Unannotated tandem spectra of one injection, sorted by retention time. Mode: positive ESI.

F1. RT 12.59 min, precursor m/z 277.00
#,m/z,height
1,259.167,4
2,235.169,100
3,219.136,4
4,217.157,3
5,183.120,5
6,179.106,19
7,177.089,4
8,173.132,2
9,173.097,2
10,159.118,8
11,159.080,4
12,131.086,3
13,129.065,2
14,123.041,2
15,119.081,3
16,57.070,5

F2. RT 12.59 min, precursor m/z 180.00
#,m/z,height
1,73.030,100

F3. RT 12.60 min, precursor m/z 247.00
#,m/z,height
1,229.153,100
2,229.024,30
3,191.009,18
4,187.150,36
5,183.120,27
6,171.102,43
7,154.070,16
8,141.068,24
9,133.098,50
10,131.081,60
11,121.102,7
12,117.073,11
13,107.090,14
14,93.068,10
15,81.069,6
16,72.040,22

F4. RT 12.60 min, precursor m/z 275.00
#,m/z,height
1,257.185,95
2,257.169,100
3,247.164,12
4,239.146,8
5,171.097,28
6,133.068,6
7,125.098,62
8,109.066,17
9,91.054,13
10,83.084,5
11,79.053,14
12,69.074,13

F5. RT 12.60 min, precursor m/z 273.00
#,m/z,height
1,255.213,100
2,255.099,44
3,211.171,30
4,203.145,20
5,199.101,39
6,193.159,39
7,175.154,37
8,169.097,18
9,164.875,71
10,133.099,8
11,128.056,8
12,121.104,31
13,105.065,36
14,85.066,26
15,79.057,6

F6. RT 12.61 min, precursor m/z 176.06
#,m/z,height
1,92.904,100

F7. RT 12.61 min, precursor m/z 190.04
#,m/z,height
1,148.901,100

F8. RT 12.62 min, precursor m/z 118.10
#,m/z,height
1,89.939,29
2,76.934,7
3,74.058,3
4,72.937,45
5,71.928,6
6,61.928,7
7,59.930,10
8,59.073,26
9,58.064,100
10,56.055,2
11,55.935,16

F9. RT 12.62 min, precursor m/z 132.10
#,m/z,height
1,113.953,18
2,89.943,5
3,86.095,16
4,73.938,20
5,72.937,25
6,71.928,20
7,62.927,100

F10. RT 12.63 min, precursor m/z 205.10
#,m/z,height
1,163.107,15
2,159.115,59
3,149.017,100
4,145.100,28
5,143.085,42
6,141.071,42
7,131.087,27
8,91.052,50
9,79.054,16
10,77.037,72

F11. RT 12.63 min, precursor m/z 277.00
#,m/z,height
1,259.165,18
2,249.179,6
3,236.152,3
4,235.166,100
5,231.208,4
6,219.135,17
7,217.150,10
8,179.105,35
9,177.091,2
10,173.131,2
11,161.098,4
12,159.115,13
13,133.098,2
14,131.082,9
15,128.060,4
16,95.085,4
17,57.069,10
18,56.965,3

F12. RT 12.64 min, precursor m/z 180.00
#,m/z,height
1,106.078,100
2,79.052,58

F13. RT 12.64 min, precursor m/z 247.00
#,m/z,height
1,229.143,100
2,229.125,15
3,229.016,6
4,201.125,3
5,187.146,19
6,171.101,3
7,158.977,2
8,145.106,12
9,143.069,12
10,142.982,7
11,124.086,4
12,97.101,6
13,91.055,4
14,69.072,5

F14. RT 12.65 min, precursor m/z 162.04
#,m/z,height
1,144.064,15
2,131.076,10
3,116.080,7
4,116.066,21
5,98.961,12
6,73.028,100
7,70.065,20

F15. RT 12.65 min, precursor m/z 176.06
#,m/z,height
1,176.146,100
2,176.118,60

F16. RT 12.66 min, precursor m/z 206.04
#,m/z,height
1,206.102,100

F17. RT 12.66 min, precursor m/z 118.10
#,m/z,height
1,91.053,4
2,89.937,8
3,76.938,3
4,76.931,10
5,72.936,34
6,71.930,9
7,59.929,13
8,59.072,40
9,58.065,100
10,56.050,5
11,55.933,21

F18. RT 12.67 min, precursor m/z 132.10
#,m/z,height
1,103.954,40
2,73.938,31
3,72.936,45
4,63.928,21
5,62.929,100
6,61.927,16

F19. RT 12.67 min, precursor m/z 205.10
#,m/z,height
1,187.146,100
2,163.051,40
3,149.062,38
4,145.107,25
5,145.095,38
6,123.079,46
7,115.057,22
8,105.073,48
9,93.066,76
10,91.055,20
11,55.053,8

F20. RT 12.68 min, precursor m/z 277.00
#,m/z,height
1,259.208,13
2,259.170,79
3,259.119,13
4,235.169,100
5,199.108,12
6,199.029,23
7,179.104,65
8,174.965,22
9,171.110,43
10,159.115,15
11,147.117,20
12,147.086,20
13,121.064,18
14,119.083,53
15,119.059,36
16,105.067,79
17,77.038,21
18,55.053,12

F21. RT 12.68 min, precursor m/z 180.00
#,m/z,height
1,121.066,41
2,79.058,100

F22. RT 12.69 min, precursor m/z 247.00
#,m/z,height
1,229.146,100
2,229.140,71
3,183.120,6
4,171.106,93
5,171.077,24
6,169.078,12
7,145.100,33
8,143.081,11
9,131.087,21

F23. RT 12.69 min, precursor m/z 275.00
#,m/z,height
1,257.237,50
2,257.173,100
3,257.157,25
4,257.130,19
5,247.194,18
6,221.148,17
7,215.101,11
8,211.144,11
9,205.052,22
10,187.144,11
11,171.107,20
12,125.092,22
13,121.106,13
14,115.051,29
15,97.100,35
16,91.057,7
17,69.068,10
18,55.055,14

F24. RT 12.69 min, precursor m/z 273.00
#,m/z,height
1,255.199,74
2,228.204,46
3,219.088,30
4,193.162,28
5,184.068,14
6,163.152,13
7,157.099,58
8,135.118,36
9,133.103,59
10,129.070,12
11,125.059,34
12,119.085,67
13,109.096,21
14,104.101,10
15,95.091,100
16,93.067,30
17,69.068,26
18,55.052,15

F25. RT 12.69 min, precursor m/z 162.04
#,m/z,height
1,153.018,11
2,144.064,4
3,116.070,63
4,99.968,6
5,98.958,23
6,73.042,21
7,73.028,100
8,70.066,31

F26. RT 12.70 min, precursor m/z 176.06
#,m/z,height
1,91.053,100

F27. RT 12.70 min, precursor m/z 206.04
#,m/z,height
1,148.089,100

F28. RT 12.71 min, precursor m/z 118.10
#,m/z,height
1,89.936,4
2,76.931,19
3,72.937,19
4,71.928,10
5,61.926,8
6,59.929,8
7,59.072,31
8,58.065,100
9,55.933,7

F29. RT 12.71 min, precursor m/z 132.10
#,m/z,height
1,132.100,16
2,103.960,42
3,103.953,21
4,90.940,7
5,90.903,59
6,73.956,12
7,73.936,12
8,72.935,24
9,71.927,18
10,62.982,8
11,62.928,100
12,61.928,11
13,55.940,5

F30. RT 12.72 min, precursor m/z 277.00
#,m/z,height
1,259.213,49
2,259.171,66
3,259.140,16
4,241.164,47
5,235.168,23
6,231.214,16
7,217.122,60
8,183.110,41
9,171.127,100
10,161.136,26
11,161.094,39
12,159.112,13
13,129.071,23
14,107.086,42
15,93.069,30
16,79.050,9

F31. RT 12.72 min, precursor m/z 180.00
#,m/z,height
1,73.032,100

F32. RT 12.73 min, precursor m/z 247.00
#,m/z,height
1,229.163,9
2,229.143,100
3,229.083,27
4,211.141,34
5,201.121,25
6,187.155,65
7,171.105,16
8,165.108,15
9,165.089,30
10,161.098,23
11,145.103,7
12,141.067,14
13,133.097,27
14,131.086,31
15,93.068,29
16,91.051,11
17,83.088,11
18,79.052,24

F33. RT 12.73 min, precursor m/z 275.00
#,m/z,height
1,257.270,100
2,257.183,43
3,257.172,67
4,257.156,43
5,229.155,36
6,215.863,9
7,204.137,8
8,171.111,16
9,171.095,23
10,169.096,23
11,147.114,14
12,131.083,20
13,129.072,7
14,125.093,13
15,97.101,35
16,55.052,22

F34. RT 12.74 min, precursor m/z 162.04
#,m/z,height
1,146.102,5
2,132.079,2
3,126.968,9
4,116.093,4
5,116.071,24
6,116.066,7
7,99.971,10
8,73.029,100
9,72.047,5
10,70.063,9
11,57.936,14

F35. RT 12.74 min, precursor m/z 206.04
#,m/z,height
1,160.092,100

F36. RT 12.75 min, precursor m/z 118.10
#,m/z,height
1,89.943,7
2,76.931,21
3,72.936,39
4,71.928,11
5,61.927,4
6,59.929,18
7,59.074,26
8,58.065,100
9,55.934,12

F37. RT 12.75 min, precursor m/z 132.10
#,m/z,height
1,103.958,23
2,103.950,7
3,102.953,18
4,89.940,17
5,62.928,100

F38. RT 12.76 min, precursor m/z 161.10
#,m/z,height
1,146.111,31
2,146.084,58
3,145.066,23
4,133.099,41
5,133.067,100
6,128.062,22
7,115.053,41
8,104.058,19
9,91.054,67
10,81.068,17
11,79.056,34
12,78.044,11
13,74.934,16
14,67.056,21
15,65.038,10

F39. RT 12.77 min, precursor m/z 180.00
#,m/z,height
1,108.081,100
2,98.976,32
3,77.039,28

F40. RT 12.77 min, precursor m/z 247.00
#,m/z,height
1,233.863,35
2,229.163,100
3,229.149,17
4,229.141,26
5,201.165,61
6,187.145,63
7,163.116,15
8,145.096,55
9,129.079,7
10,121.099,6
11,121.063,13
12,119.086,13
13,117.072,25
14,81.068,10
15,79.056,15

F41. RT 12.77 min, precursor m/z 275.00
#,m/z,height
1,257.174,100
2,201.130,17
3,173.122,31
4,171.107,12
5,163.111,23
6,149.058,22
7,131.081,14
8,121.102,7
9,107.084,25
10,97.099,18
11,91.056,23
12,83.084,16
13,81.070,5

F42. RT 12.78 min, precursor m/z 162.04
#,m/z,height
1,134.076,5
2,118.070,2
3,116.074,4
4,116.065,10
5,73.028,100
6,72.045,6
7,70.063,21

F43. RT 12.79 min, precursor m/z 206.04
#,m/z,height
1,80.058,100

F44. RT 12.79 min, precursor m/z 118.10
#,m/z,height
1,89.938,8
2,76.933,16
3,72.936,32
4,71.929,10
5,61.928,5
6,59.931,18
7,59.072,35
8,58.064,100
9,55.933,11

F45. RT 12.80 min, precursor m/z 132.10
#,m/z,height
1,103.958,27
2,102.956,14
3,90.903,21
4,73.938,31
5,72.935,21
6,63.924,11
7,62.981,14
8,62.927,100
9,57.035,14

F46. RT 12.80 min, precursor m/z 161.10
#,m/z,height
1,161.099,96
2,146.088,8
3,146.077,8
4,133.101,100
5,133.067,40
6,131.090,32
7,119.084,75
8,116.073,7
9,115.961,15
10,105.071,53
11,91.052,85
12,79.056,12
13,77.038,30
14,57.935,21
15,55.936,15

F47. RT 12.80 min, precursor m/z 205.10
#,m/z,height
1,187.152,100
2,149.023,40
3,145.106,20
4,135.115,42
5,128.058,37
6,123.079,50
7,121.101,63
8,119.081,62
9,115.057,17
10,93.068,55
11,77.038,21
12,65.039,7

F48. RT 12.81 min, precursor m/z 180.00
#,m/z,height
1,108.081,100
2,98.957,48

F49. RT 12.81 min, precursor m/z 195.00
#,m/z,height
1,167.071,100
2,163.074,36
3,149.060,45
4,139.071,21
5,121.069,19
6,121.027,73
7,105.067,11
8,105.035,14
9,95.046,64
10,93.066,13
11,93.030,10
12,81.064,19
13,79.056,19
14,78.040,12
15,77.040,31
16,69.071,17
17,67.051,17
18,65.038,14

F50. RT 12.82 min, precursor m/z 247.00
#,m/z,height
1,229.203,27
2,229.153,100
3,229.139,36
4,218.889,26
5,211.154,26
6,201.161,25
7,187.112,16
8,181.018,16
9,171.112,23
10,171.107,35
11,159.115,15
12,145.099,35
13,143.088,14
14,133.094,20
15,131.053,13
16,125.099,26
17,119.085,19
18,91.055,22

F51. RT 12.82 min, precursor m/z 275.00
#,m/z,height
1,257.174,100
2,177.921,24
3,173.097,12
4,171.117,35
5,171.098,47
6,159.116,22
7,149.057,43
8,125.091,10
9,121.100,10
10,119.084,39
11,97.097,13
12,93.071,17
13,71.048,15

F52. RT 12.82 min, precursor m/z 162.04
#,m/z,height
1,144.064,3
2,134.105,16
3,116.071,41
4,99.966,14
5,73.028,100
6,72.043,7
7,70.069,3
8,70.065,14
9,69.072,9

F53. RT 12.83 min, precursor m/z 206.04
#,m/z,height
1,160.120,35
2,145.102,100
3,79.057,74

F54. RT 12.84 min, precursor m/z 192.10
#,m/z,height
1,119.049,100

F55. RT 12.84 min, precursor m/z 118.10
#,m/z,height
1,100.941,3
2,89.938,7
3,76.930,14
4,74.060,4
5,72.938,32
6,71.932,3
7,71.928,9
8,61.928,6
9,59.936,5
10,59.929,11
11,59.072,37
12,58.065,100
13,57.934,3

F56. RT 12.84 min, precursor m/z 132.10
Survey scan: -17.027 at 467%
#,m/z,height
1,103.954,45
2,89.936,13
3,73.940,8
4,72.933,28
5,72.926,8
6,62.928,100
7,61.927,7
8,55.934,14

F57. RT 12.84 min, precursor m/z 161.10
#,m/z,height
1,161.098,100
2,146.082,73
3,133.111,69
4,133.100,35
5,133.064,56
6,119.085,82
7,117.065,24
8,115.054,32
9,105.072,77
10,91.053,32
11,71.953,6
12,55.055,17

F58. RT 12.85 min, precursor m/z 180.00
#,m/z,height
1,138.962,76
2,106.062,100

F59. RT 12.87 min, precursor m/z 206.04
#,m/z,height
1,160.097,58
2,117.063,100
3,73.028,59
4,72.936,59

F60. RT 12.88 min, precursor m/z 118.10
#,m/z,height
1,76.934,24
2,72.937,17
3,71.928,11
4,61.927,13
5,59.929,14
6,59.072,31
7,58.065,100
8,57.935,2

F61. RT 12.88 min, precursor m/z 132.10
#,m/z,height
1,103.954,16
2,90.900,4
3,73.936,7
4,63.927,12
5,62.928,100

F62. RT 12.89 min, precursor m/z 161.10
#,m/z,height
1,133.100,67
2,133.069,100
3,119.085,54
4,117.073,88
5,116.068,19
6,105.075,28
7,91.057,17
8,91.047,9
9,57.934,27

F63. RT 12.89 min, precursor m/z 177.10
#,m/z,height
1,159.123,3
2,159.110,3
3,149.019,100
4,135.926,33
5,129.069,9
6,121.100,20
7,121.030,14
8,116.058,11
9,115.053,11
10,105.069,8
11,95.087,11
12,94.901,15
13,91.054,28
14,77.039,7
15,65.035,20
16,59.929,2

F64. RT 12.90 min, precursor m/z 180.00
#,m/z,height
1,151.973,56
2,120.081,100
3,108.082,71
4,73.030,58
5,55.052,51

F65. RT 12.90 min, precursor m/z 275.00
#,m/z,height
1,257.187,18
2,257.171,100
3,257.148,27
4,221.151,7
5,193.046,3
6,171.101,48
7,149.059,6
8,133.095,10
9,125.094,49
10,119.075,10
11,107.050,7
12,97.103,18
13,86.094,6
14,79.052,2
15,55.055,8

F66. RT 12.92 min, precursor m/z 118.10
#,m/z,height
1,76.932,12
2,72.937,29
3,71.929,11
4,61.928,6
5,59.931,13
6,59.072,38
7,58.065,100
8,55.934,9

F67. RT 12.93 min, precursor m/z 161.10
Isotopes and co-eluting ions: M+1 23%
#,m/z,height
1,161.103,100
2,146.081,5
3,133.098,15
4,133.063,22
5,128.062,58
6,119.084,38
7,115.052,5
8,105.071,31
9,91.055,8
10,91.049,4
11,79.056,15
12,77.039,15
13,74.931,11
14,57.935,13

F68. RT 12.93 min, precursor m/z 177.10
#,m/z,height
1,159.084,23
2,149.021,100
3,135.927,81
4,135.115,16
5,131.084,5
6,121.102,5
7,107.087,7
8,96.959,23
9,94.901,9
10,94.895,18
11,93.069,18
12,91.053,38
13,79.052,8
14,77.037,16
15,59.933,5

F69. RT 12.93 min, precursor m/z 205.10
#,m/z,height
1,189.102,71
2,149.021,47
3,145.104,31
4,141.068,15
5,131.083,88
6,128.061,44
7,123.079,100
8,118.061,56
9,115.054,55
10,95.086,50
11,91.057,61
12,91.053,25

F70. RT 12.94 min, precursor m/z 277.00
#,m/z,height
1,259.196,67
2,259.167,100
3,201.119,44
4,179.115,14
5,145.101,25
6,143.080,37
7,131.084,24
8,126.021,35
9,121.101,34
10,119.081,34
11,91.052,40
12,79.059,28

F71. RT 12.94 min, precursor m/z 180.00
#,m/z,height
1,134.094,100
2,57.934,7

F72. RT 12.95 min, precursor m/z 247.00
#,m/z,height
1,229.160,59
2,229.140,59
3,229.081,59
4,229.012,79
5,211.143,38
6,206.051,56
7,191.105,54
8,177.851,69
9,177.119,69
10,177.090,17
11,171.101,51
12,149.094,48
13,135.119,30
14,131.084,74
15,121.095,100
16,121.063,43
17,95.081,76
18,93.070,75

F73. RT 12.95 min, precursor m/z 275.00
#,m/z,height
1,257.178,13
2,257.119,10
3,248.174,32
4,248.165,98
5,229.187,25
6,229.168,31
7,215.134,24
8,202.157,100
9,199.876,17
10,183.128,17
11,171.101,21
12,155.081,10
13,107.103,13
14,102.088,12
15,97.100,12
16,72.957,10
17,69.071,10
18,55.052,9

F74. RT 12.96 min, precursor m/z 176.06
#,m/z,height
1,161.120,17
2,160.109,100
3,134.104,15

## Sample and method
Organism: Mus musculus
Instrument: ABI Sciex 5600 TripleTOF
Preparation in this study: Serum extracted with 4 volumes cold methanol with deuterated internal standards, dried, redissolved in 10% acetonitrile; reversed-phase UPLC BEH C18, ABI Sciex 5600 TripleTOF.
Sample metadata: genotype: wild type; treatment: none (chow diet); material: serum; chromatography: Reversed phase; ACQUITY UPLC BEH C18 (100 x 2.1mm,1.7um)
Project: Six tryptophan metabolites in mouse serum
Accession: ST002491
